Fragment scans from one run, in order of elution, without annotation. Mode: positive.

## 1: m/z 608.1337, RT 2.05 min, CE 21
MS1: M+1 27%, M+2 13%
pk 203.0853 100
pk 452.9836 41
pk 470.9921 23
pk 256.8213 21
pk 485.0085 17
pk 513.3065 16
pk 268.7511 15
pk 549.1281 13

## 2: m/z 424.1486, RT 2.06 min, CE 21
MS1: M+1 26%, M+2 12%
pk 203.0852 100
pk 410.9354 63
pk 393.0147 49
pk 308.7623 46
pk 80.9479 44
pk 346.9741 31
pk 411.0259 27
pk 343.6816 16
pk 93.9276 16
pk 66.0531 15
pk 78.0961 14

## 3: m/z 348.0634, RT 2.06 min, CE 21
pk 306.0179 100
pk 348.0653 98
pk 292.0019 89
pk 291.0016 26
pk 305.0170 17
pk 261.9909 12
pk 273.9917 9
pk 310.0134 6
pk 276.0058 5
pk 324.0293 5
pk 277.9859 4
pk 276.9850 4
pk 307.0161 4

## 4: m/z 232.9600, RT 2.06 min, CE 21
pk 219.0154 100
pk 215.0213 17
pk 203.0211 15
pk 189.0060 11
pk 215.0028 10
pk 69.0904 8
pk 129.8699 8

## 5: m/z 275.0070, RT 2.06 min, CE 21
pk 190.1040 100
pk 103.0713 98
pk 99.8688 97
pk 215.0732 91

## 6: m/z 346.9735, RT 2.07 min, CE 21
pk 305.0174 100
pk 291.0018 97
pk 346.9738 12
pk 260.9911 12
pk 272.9909 9
pk 309.0123 7
pk 276.9858 6
pk 323.0284 5
pk 275.0072 5

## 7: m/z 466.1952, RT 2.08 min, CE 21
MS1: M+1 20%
pk 60.0809 100
pk 202.0898 65
pk 74.0964 61
pk 410.9346 49
pk 155.8611 38
pk 381.8464 37
pk 125.1526 30

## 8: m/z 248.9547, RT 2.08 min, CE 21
pk 248.9552 100
pk 80.9479 75
pk 59.0495 13
pk 132.0247 12
pk 65.9247 12
pk 221.1170 11

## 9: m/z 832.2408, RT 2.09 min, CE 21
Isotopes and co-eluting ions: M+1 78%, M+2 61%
pk 832.2398 100
pk 355.0698 61
pk 299.0625 17
pk 239.0953 11
pk 221.0842 11
pk 149.0447 10
pk 281.0518 9
pk 225.0434 7
pk 359.0293 7
pk 429.0867 7
pk 155.9901 6
pk 415.0349 5
pk 106.0127 5
pk 341.0198 5

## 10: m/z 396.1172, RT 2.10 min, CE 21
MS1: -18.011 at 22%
pk 387.2122 100
pk 331.0328 98
pk 55.9298 90
pk 361.8389 84

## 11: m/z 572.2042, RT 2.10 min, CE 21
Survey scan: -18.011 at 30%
pk 498.9333 100
pk 102.1278 76
pk 147.0388 38
pk 109.9129 35
pk 88.1121 35
pk 75.0273 35
pk 324.3419 35

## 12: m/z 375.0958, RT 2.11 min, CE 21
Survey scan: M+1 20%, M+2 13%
pk 292.0021 100
pk 291.0021 43
pk 277.9865 32
pk 276.9860 15
pk 310.0125 8
pk 73.0621 6
pk 292.9987 5
pk 149.8636 4

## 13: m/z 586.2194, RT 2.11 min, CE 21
pk 102.1276 100
pk 512.9467 68
pk 586.2146 48
pk 158.8892 46
pk 124.8991 45
pk 290.1836 42
pk 110.9204 41
pk 290.1631 39

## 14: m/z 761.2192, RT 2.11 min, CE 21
pk 761.2195 100
pk 184.0734 21
pk 299.0621 10
pk 316.6585 9
pk 216.0321 8
pk 138.0475 8
pk 169.0363 8
pk 600.3972 7
pk 245.8228 7
pk 168.0208 7
pk 169.1100 7
pk 173.7887 7

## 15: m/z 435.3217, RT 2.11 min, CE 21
pk 318.9419 100
pk 332.9584 50
pk 360.9886 25
pk 319.9417 24
pk 66.0543 23
pk 90.9818 23
pk 65.0446 22
pk 141.8246 21
pk 134.9385 21
pk 423.8798 20
pk 405.2185 20

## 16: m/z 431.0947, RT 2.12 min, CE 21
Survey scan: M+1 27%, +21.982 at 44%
pk 431.0944 100
pk 274.0988 21
pk 273.0902 4
pk 80.9478 3
pk 181.0643 3
pk 257.0961 3
pk 98.9843 2
pk 170.0666 2
pk 393.7200 1
pk 208.9522 1
pk 149.1564 1
pk 366.4533 1
pk 239.8308 1
pk 88.9655 1

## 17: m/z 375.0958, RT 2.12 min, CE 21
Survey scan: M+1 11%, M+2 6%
pk 292.0020 100
pk 291.0022 38
pk 277.9861 30
pk 203.0852 22
pk 276.9859 14
pk 310.0103 6
pk 340.8340 5
pk 136.0492 4
pk 321.1841 4

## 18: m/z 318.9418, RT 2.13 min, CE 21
pk 305.0175 100
pk 275.0070 41
pk 318.9423 9
pk 256.9967 8
pk 287.0065 7
pk 276.9861 6
pk 291.0022 4

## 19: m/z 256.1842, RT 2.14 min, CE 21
pk 256.1843 100
pk 80.9479 12
pk 194.0094 12
pk 140.9037 3
pk 198.8622 3
pk 82.9450 3
pk 102.0916 2

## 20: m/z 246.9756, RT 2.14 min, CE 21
pk 233.0307 100
pk 203.0217 19
pk 106.1287 14

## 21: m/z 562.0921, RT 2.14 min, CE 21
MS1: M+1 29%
pk 96.9218 100
pk 378.3133 64
pk 159.1936 58
pk 80.9480 57

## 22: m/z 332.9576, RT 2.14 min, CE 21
pk 291.0018 100
pk 276.9862 62
pk 305.0175 48
pk 332.9579 42
pk 275.0070 34
pk 303.0385 18
pk 309.0122 9
pk 272.9910 7
pk 287.0064 7
pk 260.9918 6
pk 291.0219 6
pk 290.9813 6
pk 258.9754 5
pk 323.0267 4

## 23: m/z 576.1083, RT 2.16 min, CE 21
pk 311.0466 100
pk 512.9437 96
pk 99.0087 94
pk 80.9476 93
pk 410.9368 92
pk 148.0280 91
pk 547.6891 90
pk 513.3837 89
pk 355.7598 82
pk 270.2911 77

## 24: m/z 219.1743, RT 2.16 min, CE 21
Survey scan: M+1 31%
pk 219.1742 100
pk 203.0857 16
pk 205.0008 13
pk 189.0053 5
pk 145.8774 3
pk 103.0418 2
pk 145.8171 2

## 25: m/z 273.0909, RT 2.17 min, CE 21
pk 273.0912 100
pk 260.9915 8
pk 183.2173 3
pk 80.1105 3
pk 219.7902 3
pk 267.8029 3
pk 258.8262 3
pk 84.9661 3
pk 168.0951 3
pk 181.9091 3

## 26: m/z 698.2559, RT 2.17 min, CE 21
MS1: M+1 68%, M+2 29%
pk 698.2546 100
pk 203.0854 100
pk 295.1031 51
pk 239.0953 41
pk 369.1199 35
pk 221.0851 34
pk 188.9272 22
pk 320.1072 20
pk 549.8403 20
pk 517.0259 20
pk 452.5404 19
pk 608.3691 19
pk 77.0489 18

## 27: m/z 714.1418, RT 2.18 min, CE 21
pk 512.9499 100
pk 558.9868 90
pk 498.9325 62
pk 122.9408 43
pk 484.9154 39
pk 180.8000 38
pk 95.0891 38
pk 181.7945 37
pk 140.9636 34

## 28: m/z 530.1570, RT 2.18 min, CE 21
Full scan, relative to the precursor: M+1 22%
pk 498.9362 100
pk 80.9480 76
pk 207.2504 74
pk 115.9959 69
pk 460.7430 69
pk 370.6617 68

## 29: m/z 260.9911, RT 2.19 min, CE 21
pk 247.0469 100
pk 140.9038 70
pk 191.0705 66
pk 260.9915 65
pk 146.0730 60
pk 247.9119 60

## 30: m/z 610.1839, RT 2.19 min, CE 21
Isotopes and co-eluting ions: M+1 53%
pk 610.1843 100
pk 355.0700 92
pk 299.0625 13
pk 281.0522 12
pk 285.0097 10
pk 239.0959 9
pk 388.9166 9
pk 383.4575 9
pk 442.0614 9
pk 73.0469 9
pk 510.3241 8
pk 80.8699 8
pk 559.2488 8
pk 333.1038 8

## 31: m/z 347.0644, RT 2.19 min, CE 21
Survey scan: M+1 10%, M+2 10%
pk 307.0144 100
pk 292.9987 100
pk 325.0266 13
pk 262.9882 10
pk 274.9886 8
pk 306.0186 7
pk 132.0335 7
pk 99.0437 7
pk 170.8502 6

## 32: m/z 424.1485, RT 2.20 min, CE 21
pk 80.9479 100
pk 411.0227 65
pk 308.7632 63
pk 410.9336 60
pk 393.0154 59
pk 379.2391 51
pk 339.2416 49
pk 169.8672 49
pk 250.8033 47
pk 208.8622 47
pk 174.0366 45
pk 125.9234 45

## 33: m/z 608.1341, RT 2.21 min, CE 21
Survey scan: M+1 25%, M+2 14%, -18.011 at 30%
pk 452.9820 100
pk 485.0078 61
pk 226.0582 46
pk 490.6597 42
pk 191.9011 40
pk 137.0657 40
pk 446.0078 39
pk 262.8748 38
pk 426.2779 38

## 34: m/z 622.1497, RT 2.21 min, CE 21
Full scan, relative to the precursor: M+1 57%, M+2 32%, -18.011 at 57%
pk 203.0859 100
pk 380.0270 22
pk 152.9198 22
pk 576.7437 21
pk 284.7452 20

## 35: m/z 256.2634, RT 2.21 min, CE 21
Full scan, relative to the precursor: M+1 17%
pk 256.2633 100
pk 194.0092 4
pk 80.9478 3
pk 82.9449 1
pk 198.8614 1

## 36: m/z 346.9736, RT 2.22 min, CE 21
pk 305.0175 100
pk 291.0018 100
pk 346.9739 14
pk 260.9911 13
pk 309.0128 9
pk 272.9907 9
pk 276.9861 7
pk 323.0270 6
pk 275.0072 5
pk 287.0062 4

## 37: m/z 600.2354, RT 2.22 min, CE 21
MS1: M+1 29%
pk 88.1121 100
pk 117.0911 90
pk 456.8267 85
pk 84.0232 73
pk 322.9105 70
pk 365.7044 68
pk 181.9850 68
pk 213.2555 67
pk 323.1524 66
pk 68.9408 63

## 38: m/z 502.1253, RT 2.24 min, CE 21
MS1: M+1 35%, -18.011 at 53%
pk 59.0492 100
pk 202.0898 75
pk 80.9478 50
pk 88.1121 50
pk 294.0090 50
pk 65.9722 47
pk 100.0480 39

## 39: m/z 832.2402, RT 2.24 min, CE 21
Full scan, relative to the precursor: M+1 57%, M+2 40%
pk 832.2410 100
pk 355.0701 67
pk 299.0612 23
pk 281.0516 14
pk 429.0888 10
pk 415.0359 9
pk 359.0276 9
pk 221.0846 8
pk 239.0955 7
pk 341.0181 6
pk 225.0435 6
pk 120.1196 6
pk 90.1282 5
pk 252.2916 5

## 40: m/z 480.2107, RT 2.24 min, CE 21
pk 332.9579 100
pk 364.9847 56
pk 219.1624 49
pk 189.1793 41
pk 474.3727 39
pk 82.9448 38
pk 393.1016 38
pk 82.0407 34

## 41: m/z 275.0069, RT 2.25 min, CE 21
pk 260.9928 100
pk 244.1519 99
pk 90.0694 88
pk 210.0869 84
pk 239.0008 83
pk 251.7570 78

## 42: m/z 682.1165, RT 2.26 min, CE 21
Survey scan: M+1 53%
pk 498.9326 100
pk 284.2522 77
pk 188.1508 76
pk 418.1542 74

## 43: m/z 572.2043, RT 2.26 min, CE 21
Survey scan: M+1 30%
pk 203.0850 100
pk 429.6745 16
pk 405.9828 14
pk 138.9507 14

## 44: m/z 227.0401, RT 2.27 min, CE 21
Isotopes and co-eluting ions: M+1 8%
pk 215.0401 100
pk 197.0294 22
pk 227.0397 12
pk 213.0249 9
pk 185.0300 6
pk 183.0143 6
pk 201.0238 4
pk 167.0189 4
pk 102.1278 3

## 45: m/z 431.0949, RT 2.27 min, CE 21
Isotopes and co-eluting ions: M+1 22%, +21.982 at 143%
pk 431.0944 100
pk 274.0988 16
pk 80.9479 8
pk 98.9842 7
pk 320.9194 6
pk 340.9697 4
pk 137.1380 4
pk 318.8030 4
pk 302.1392 4
pk 200.0634 3

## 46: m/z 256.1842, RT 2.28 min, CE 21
pk 256.1842 100
pk 194.0092 13
pk 203.0852 10
pk 80.9479 9
pk 82.9449 3
pk 88.0757 3

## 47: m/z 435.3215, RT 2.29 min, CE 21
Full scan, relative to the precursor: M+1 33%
pk 318.9422 100
pk 332.9565 30
pk 336.9532 29
pk 151.8558 27
pk 160.1669 25
pk 67.8848 21
pk 161.8333 20

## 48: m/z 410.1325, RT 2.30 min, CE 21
pk 194.8650 100
pk 396.9201 92
pk 80.9479 84
pk 63.9164 82
pk 361.2144 82
pk 130.9947 73
pk 384.7212 73
pk 197.1751 69

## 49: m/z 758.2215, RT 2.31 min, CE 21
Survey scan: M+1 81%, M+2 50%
pk 758.2210 100
pk 299.0619 26
pk 281.0497 13
pk 429.0874 12
pk 359.0284 11
pk 415.0370 11
pk 149.0447 10
pk 355.0698 9
pk 503.1070 8
pk 239.0948 8
pk 341.0178 7
pk 221.0843 6
pk 225.0433 4
pk 167.0552 3

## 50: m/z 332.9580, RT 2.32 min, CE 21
pk 275.0069 100
pk 305.0174 88
pk 291.0017 81
pk 332.9581 54
pk 276.9862 42
pk 203.0849 38
pk 303.0390 35
pk 256.9959 20
pk 287.0073 11
pk 278.2488 8
pk 323.0296 7
pk 266.8239 7
pk 68.0005 7
pk 153.9582 7

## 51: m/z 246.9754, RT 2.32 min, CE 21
pk 203.0854 100
pk 233.0322 69
pk 177.0550 27
pk 140.9535 18

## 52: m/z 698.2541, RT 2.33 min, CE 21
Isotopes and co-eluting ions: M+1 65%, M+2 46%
pk 698.2540 100
pk 203.0850 74
pk 221.0844 40
pk 369.1215 39
pk 295.1035 31
pk 225.0425 24
pk 239.0940 23
pk 370.0359 18
pk 288.7650 16
pk 151.0905 14
pk 211.1015 13
pk 110.8504 13

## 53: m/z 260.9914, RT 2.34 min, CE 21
pk 203.0850 100
pk 191.0703 52
pk 217.0123 24

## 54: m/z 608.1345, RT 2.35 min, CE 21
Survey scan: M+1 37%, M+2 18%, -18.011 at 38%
pk 452.9820 100
pk 202.0899 97
pk 319.8276 65
pk 485.0065 61

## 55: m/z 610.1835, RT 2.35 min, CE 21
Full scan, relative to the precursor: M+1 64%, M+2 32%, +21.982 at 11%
pk 610.1844 100
pk 355.0699 73
pk 203.0853 45
pk 299.0624 11
pk 73.0468 11
pk 221.0843 9
pk 131.1043 8
pk 281.0501 8
pk 209.2098 7
pk 207.1170 7

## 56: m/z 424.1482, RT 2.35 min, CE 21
pk 308.7615 100
pk 80.9479 72
pk 340.6514 64
pk 152.9614 61
pk 258.1104 60
pk 258.2573 59
pk 98.0187 52

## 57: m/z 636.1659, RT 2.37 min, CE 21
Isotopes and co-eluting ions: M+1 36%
pk 203.0852 100
pk 240.7374 24
pk 438.9654 22
pk 209.1133 21
pk 176.9433 20
pk 470.9962 20
pk 129.1703 19
pk 83.0195 19
pk 153.1741 19
pk 341.8973 18

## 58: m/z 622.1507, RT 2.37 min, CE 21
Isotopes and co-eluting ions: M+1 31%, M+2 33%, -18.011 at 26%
pk 203.0855 100
pk 127.0126 25
pk 429.5190 20
pk 241.0925 19
pk 452.0844 18
pk 283.0240 18

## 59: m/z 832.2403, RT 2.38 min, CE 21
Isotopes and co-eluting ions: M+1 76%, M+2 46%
pk 832.2405 100
pk 355.0698 62
pk 299.0623 17
pk 221.0844 11
pk 415.0364 9
pk 281.0519 8
pk 359.0281 7
pk 429.0884 6
pk 239.0951 6
pk 152.8745 6
pk 119.0375 5
pk 385.1961 5
pk 625.0162 5
pk 341.0158 5

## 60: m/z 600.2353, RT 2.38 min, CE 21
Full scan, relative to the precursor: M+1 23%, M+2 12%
pk 117.0908 100
pk 393.7455 72
pk 88.1124 64
pk 366.7213 58
pk 141.1137 55
pk 68.0680 54
pk 244.1704 53

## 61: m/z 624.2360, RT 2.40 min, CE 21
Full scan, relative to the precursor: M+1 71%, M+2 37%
pk 624.2375 100
pk 295.1028 86
pk 221.0845 50
pk 582.8893 35
pk 505.3572 34
pk 222.2108 30
pk 350.1950 30
pk 120.9503 29

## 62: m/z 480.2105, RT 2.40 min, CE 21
pk 332.9579 100
pk 80.9478 58
pk 298.1457 45
pk 102.1278 45
pk 279.8437 42
pk 355.4411 42
pk 343.2453 40
pk 390.2343 38
pk 118.8367 38
pk 100.0923 37
pk 117.1570 37
pk 231.8860 33

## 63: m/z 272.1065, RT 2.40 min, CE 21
pk 272.1068 100
pk 53.9397 6
pk 204.0244 6
pk 51.9492 6
pk 65.9157 5

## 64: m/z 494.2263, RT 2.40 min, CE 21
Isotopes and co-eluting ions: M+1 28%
pk 203.0855 100
pk 423.2347 13
pk 164.1277 12
pk 164.9745 12
pk 215.1546 11

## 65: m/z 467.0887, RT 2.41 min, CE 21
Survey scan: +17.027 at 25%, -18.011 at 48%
pk 393.0148 100
pk 378.9997 38
pk 411.0266 26
pk 424.9478 17
pk 410.9332 15
pk 346.9756 14
pk 240.1138 11
pk 276.1328 11
pk 171.0445 11
pk 403.4717 11
pk 228.0962 10
pk 93.0976 10

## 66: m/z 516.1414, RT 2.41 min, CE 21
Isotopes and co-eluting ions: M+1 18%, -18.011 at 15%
pk 102.1278 100
pk 393.0160 72
pk 202.0899 69
pk 252.2351 43
pk 114.0778 43
pk 140.1810 42

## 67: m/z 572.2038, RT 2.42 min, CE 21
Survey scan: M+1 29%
pk 203.0851 100
pk 348.0334 15
pk 293.7061 15
pk 539.5665 14
pk 556.3207 14
pk 298.7613 14
pk 518.9515 14
pk 183.0565 13
pk 324.3477 13
pk 154.8022 12

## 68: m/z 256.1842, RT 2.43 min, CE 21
pk 256.1841 100
pk 194.0093 12
pk 80.9478 3
pk 102.0913 2

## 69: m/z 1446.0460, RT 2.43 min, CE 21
pk 536.7353 100

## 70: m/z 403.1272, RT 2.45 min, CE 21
pk 276.9862 100
pk 403.1270 44
pk 262.9717 16
pk 294.1331 10
pk 134.9997 10

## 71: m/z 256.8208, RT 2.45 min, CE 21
pk 80.9478 100
pk 194.0095 51
pk 198.8631 27
pk 138.9059 25
pk 125.1067 22
pk 88.0758 21

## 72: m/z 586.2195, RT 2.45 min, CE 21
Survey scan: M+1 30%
pk 87.0440 100
pk 169.0535 35
pk 431.6552 31
pk 234.1222 30

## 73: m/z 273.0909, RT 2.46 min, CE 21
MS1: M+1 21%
pk 273.0909 100
pk 273.1847 1

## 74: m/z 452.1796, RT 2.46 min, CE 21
pk 203.0852 100
pk 87.0546 24
pk 346.9772 21
pk 60.9225 20
pk 81.9933 20
pk 281.3290 20
pk 261.7347 19
pk 306.3379 18

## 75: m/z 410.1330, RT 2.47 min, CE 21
pk 80.9479 100
pk 102.9385 96
pk 166.9873 94
pk 370.1786 93
pk 242.2029 88
pk 68.9377 82

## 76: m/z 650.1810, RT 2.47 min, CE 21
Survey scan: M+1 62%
pk 203.0856 100
pk 481.5037 20
pk 293.9602 17
pk 265.7312 15
pk 442.4097 14

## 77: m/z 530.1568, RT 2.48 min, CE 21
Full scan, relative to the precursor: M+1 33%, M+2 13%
pk 203.0851 100
pk 486.0416 16
pk 355.8297 16
pk 258.0047 16
pk 92.0669 15
pk 236.1561 15
pk 99.0682 14
pk 108.9041 14
pk 68.9806 13

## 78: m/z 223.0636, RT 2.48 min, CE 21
pk 223.0634 100
pk 145.0643 12
pk 149.0233 11
pk 164.9201 8
pk 160.0119 6
pk 87.0961 6

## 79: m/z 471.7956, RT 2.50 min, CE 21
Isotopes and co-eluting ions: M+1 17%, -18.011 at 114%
pk 203.0856 100
pk 349.0411 20
pk 381.9670 16
pk 259.2592 16
pk 302.0716 16
pk 98.0724 16
pk 106.9908 16
pk 254.1237 15
pk 78.9062 15
pk 66.9005 14
pk 62.9685 14
pk 216.7897 14

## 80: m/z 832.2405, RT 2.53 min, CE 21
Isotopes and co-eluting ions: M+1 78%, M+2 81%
pk 832.2394 100
pk 355.0701 65
pk 299.0610 17
pk 415.0373 14
pk 221.0843 13
pk 429.0888 12
pk 281.0516 11
pk 359.0298 9
pk 149.0446 9
pk 239.0953 7
pk 356.0717 7
pk 341.0186 5
pk 311.1342 5
pk 225.0432 5

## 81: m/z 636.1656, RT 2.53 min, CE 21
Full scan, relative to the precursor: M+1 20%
pk 438.9674 100
pk 516.4279 90
pk 328.2267 81
pk 296.2688 80
pk 236.2387 80
pk 361.2169 78
pk 247.1823 71
pk 399.7924 70

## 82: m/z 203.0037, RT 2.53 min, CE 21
pk 203.0038 100
pk 161.0958 13
pk 188.9879 12
pk 184.9931 8
pk 170.9773 6
pk 87.8913 5
pk 116.1478 5
pk 113.0719 4

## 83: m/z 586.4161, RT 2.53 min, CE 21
pk 586.4149 100
pk 87.0441 73
pk 512.9472 43
pk 486.9360 40
pk 74.0965 38
pk 94.1119 33
pk 348.7087 33
pk 581.2077 33
pk 239.7685 31
pk 365.7834 31
pk 438.0285 30

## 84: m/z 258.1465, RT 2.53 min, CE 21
pk 203.0851 100
pk 80.9479 22
pk 121.0020 19
pk 58.9448 18

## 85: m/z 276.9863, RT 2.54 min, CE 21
pk 276.9865 100
pk 262.9701 23
pk 57.0699 12
pk 243.1077 12
pk 221.1171 12
pk 235.1691 12
pk 149.0027 11
pk 63.9622 10

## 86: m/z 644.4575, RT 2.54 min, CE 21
pk 644.4591 100
pk 87.0441 74
pk 171.1351 27
pk 87.9371 24
pk 481.9886 24
pk 260.0448 24
pk 279.0275 23
pk 79.1136 21

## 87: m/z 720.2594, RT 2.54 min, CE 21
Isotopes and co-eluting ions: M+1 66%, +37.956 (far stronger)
pk 203.0853 100
pk 292.9324 17
pk 79.8904 17
pk 312.0750 15
pk 115.1414 15
pk 232.8297 14

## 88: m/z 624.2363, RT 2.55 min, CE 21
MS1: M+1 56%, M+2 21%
pk 203.0857 100
pk 624.2380 67
pk 369.1211 35
pk 221.0845 30
pk 295.1050 27
pk 239.0958 26
pk 80.9480 25
pk 247.0827 23
pk 98.9457 18

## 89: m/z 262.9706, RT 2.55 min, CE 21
pk 203.0850 100
pk 262.9709 86
pk 78.8815 22
pk 104.0866 19
pk 144.1009 18
pk 244.8630 17
pk 171.9064 17

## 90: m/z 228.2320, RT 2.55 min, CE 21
pk 228.2321 100
pk 216.0413 11
pk 63.0096 5

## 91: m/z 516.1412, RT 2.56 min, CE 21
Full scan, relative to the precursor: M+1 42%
pk 80.9480 100
pk 102.1280 99
pk 178.9140 64
pk 92.9573 62
pk 470.0969 62
pk 393.0176 58
pk 251.2206 56

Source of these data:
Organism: Homo sapiens; human cytomegalovirus
Acquired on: Thermo Orbitrap Exploris 240
Time: 72 hours post infection
Method: positive mode, reversed phase C18
Dose: 100 ug/mL
Material: cultured primary fibroblast cells
Strain: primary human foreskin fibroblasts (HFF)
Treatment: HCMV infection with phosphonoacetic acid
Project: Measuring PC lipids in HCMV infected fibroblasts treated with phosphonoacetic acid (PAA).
